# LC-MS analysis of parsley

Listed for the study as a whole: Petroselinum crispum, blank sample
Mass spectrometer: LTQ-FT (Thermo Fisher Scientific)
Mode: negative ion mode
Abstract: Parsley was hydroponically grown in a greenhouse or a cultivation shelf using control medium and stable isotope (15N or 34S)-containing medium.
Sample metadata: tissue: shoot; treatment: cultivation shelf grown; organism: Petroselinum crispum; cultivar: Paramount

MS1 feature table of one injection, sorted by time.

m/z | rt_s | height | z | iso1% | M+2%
454.1721 | 2525 | 3.7e4 | - | - | -
614.2188 | 2525 | 2.9e4 | - | - | -
690.9928 | 2525 | 2.3e4 | - | - | -
552.7985 | 2525 | 2.2e4 | - | - | -
475.2190 | 2525 | 2.1e4 | - | - | -
823.1943 | 2527 | 7.0e4 | 1 | 33 | -
579.2660 | 2527 | 6.8e4 | 1 | 21 | -
791.3356 | 2527 | 4.5e4 | 1 | 33 | -
583.2246 | 2527 | 4.3e4 | - | - | -
667.2244 | 2527 | 3.3e4 | 1 | 30 | -
865.3353 | 2527 | 2.5e4 | - | - | -
557.1878 | 2529 | 7.4e4 | 1 | 25 | -
783.2357 | 2529 | 5.1e4 | 1 | 46 | -
749.1936 | 2529 | 3.5e4 | 1 | 45 | -
607.1306 | 2531 | 8.0e4 | 1 | 31 | -
593.2090 | 2531 | 5.3e4 | 1 | 32 | -
499.2189 | 2531 | 4.8e4 | 1 | 23 | -
841.2046 | 2531 | 4.3e4 | 1 | 33 | -
439.1823 | 2531 | 3.7e4 | 1 | 30 | -
675.1929 | 2531 | 3.3e4 | - | - | -
547.1673 | 2531 | 2.8e4 | 1 | 34 | -
935.2471 | 2532 | 6.8e4 | 1 | 43 | 14
387.1298 | 2532 | 4.3e4 | - | - | -
709.2349 | 2532 | 3.3e4 | 1 | 43 | -
614.2325 | 2532 | 2.4e4 | - | - | -
341.1241 | 2532 | 2.4e4 | - | - | -
523.1672 | 2532 | 2.4e4 | - | - | -
337.0930 | 2534 | 9.4e4 | 1 | 13 | -
759.2929 | 2534 | 6.2e4 | 1 | 30 | 13
441.1766 | 2534 | 5.4e4 | 1 | 23 | -
829.3501 | 2534 | 5.3e4 | 1 | 39 | -
519.1722 | 2534 | 4.7e4 | 1 | 22 | -
875.3918 | 2534 | 3.2e4 | 1 | 46 | -
463.2188 | 2534 | 2.4e4 | - | - | -
715.2455 | 2534 | 2.2e4 | - | - | -
375.1660 | 2536 | 9.7e4 | 1 | 16 | -
1021.2476 | 2536 | 5.9e4 | 1 | 49 | 21
345.1555 | 2536 | 4.5e4 | - | - | -
833.3455 | 2536 | 3.4e4 | 1 | 39 | -
981.2897 | 2536 | 3.3e4 | 1 | 40 | -
841.3503 | 2536 | 3.0e4 | 1 | 43 | -
947.2463 | 2536 | 2.5e4 | 1 | 48 | -
655.1512 | 2536 | 2.5e4 | - | - | -
915.3509 | 2538 | 4.6e4 | 1 | 37 | -
503.2500 | 2538 | 4.5e4 | 1 | 32 | -
695.2191 | 2540 | 3.8e4 | 1 | 35 | -
897.2312 | 2540 | 3.4e4 | 1 | 44 | -
593.2815 | 2542 | 9.5e4 | 1 | 31 | 6
545.1514 | 2542 | 8.3e4 | 1 | 23 | -
649.2348 | 2542 | 2.3e4 | 1 | 31 | -
631.2610 | 2543 | 2.5e4 | - | - | -
613.2136 | 2545 | 7.0e4 | - | - | -
651.2669 | 2545 | 6.8e4 | 1 | 37 | -
873.3035 | 2545 | 6.2e4 | 1 | 48 | -
877.3349 | 2545 | 3.1e4 | 1 | 40 | -
497.2241 | 2545 | 2.7e4 | - | - | -
405.1767 | 2545 | 2.1e4 | - | - | -
465.2344 | 2547 | 6.1e4 | 1 | 30 | -
451.1822 | 2547 | 5.7e4 | 1 | 16 | -
725.1931 | 2547 | 3.4e4 | - | - | -
771.1988 | 2547 | 3.2e4 | 1 | 40 | -
1039.2949 | 2549 | 4.3e4 | 1 | 42 | 16
973.4508 | 2549 | 2.7e4 | 1 | 44 | -
969.4194 | 2549 | 2.3e4 | 1 | 36 | -
461.2029 | 2551 | 1.1e5 | 1 | 23 | -
1009.4503 | 2551 | 5.9e4 | 1 | 52 | 14
629.2450 | 2551 | 3.6e4 | 1 | 31 | -
453.2342 | 2551 | 2.5e4 | 1 | 26 | -
809.2878 | 2551 | 2.1e4 | - | - | -
543.1721 | 2553 | 4.8e4 | 1 | 27 | -
524.1987 | 2553 | 3.0e4 | 1 | 28 | -
847.3249 | 2555 | 3.0e4 | 1 | 56 | -
517.1565 | 2555 | 2.4e4 | 1 | 29 | -
817.3135 | 2557 | 2.9e4 | 1 | 44 | -
377.1818 | 2557 | 2.4e4 | - | - | -
479.2135 | 2557 | 2.2e4 | - | - | -
385.1140 | 2559 | 7.8e4 | 1 | 17 | -
1069.3061 | 2559 | 2.4e4 | 1 | 52 | -
347.1712 | 2559 | 2.2e4 | - | - | -
855.3876 | 2562 | 3.3e4 | 1 | 47 | -
399.1298 | 2562 | 2.3e4 | - | - | -
1051.3902 | 2564 | 1.1e5 | 1 | 50 | 17
393.1765 | 2564 | 4.9e4 | 1 | 21 | -
463.1823 | 2564 | 3.7e4 | 1 | 28 | -
1177.3855 | 2564 | 3.5e4 | 1 | 62 | -
975.3007 | 2564 | 3.3e4 | 1 | 65 | -
579.1357 | 2566 | 1.2e5 | 1 | 27 | -
545.1881 | 2566 | 7.4e4 | 1 | 29 | -
383.1348 | 2566 | 4.5e4 | 1 | 28 | -
945.2882 | 2566 | 3.9e4 | - | - | -
441.1979 | 2566 | 3.3e4 | - | - | -
690.9720 | 2566 | 2.2e4 | - | - | -
983.3629 | 2568 | 9.3e4 | 1 | 46 | 15
625.1409 | 2568 | 4.8e4 | 1 | 34 | -
1003.3321 | 2568 | 4.0e4 | 1 | 53 | -
433.2081 | 2568 | 3.4e4 | 1 | 32 | -
1169.3232 | 2568 | 3.0e4 | 1 | 61 | -
614.1954 | 2568 | 2.2e4 | - | - | -
1059.3226 | 2570 | 1.2e5 | 1 | 52 | 16
459.1509 | 2570 | 6.3e4 | 1 | 19 | -
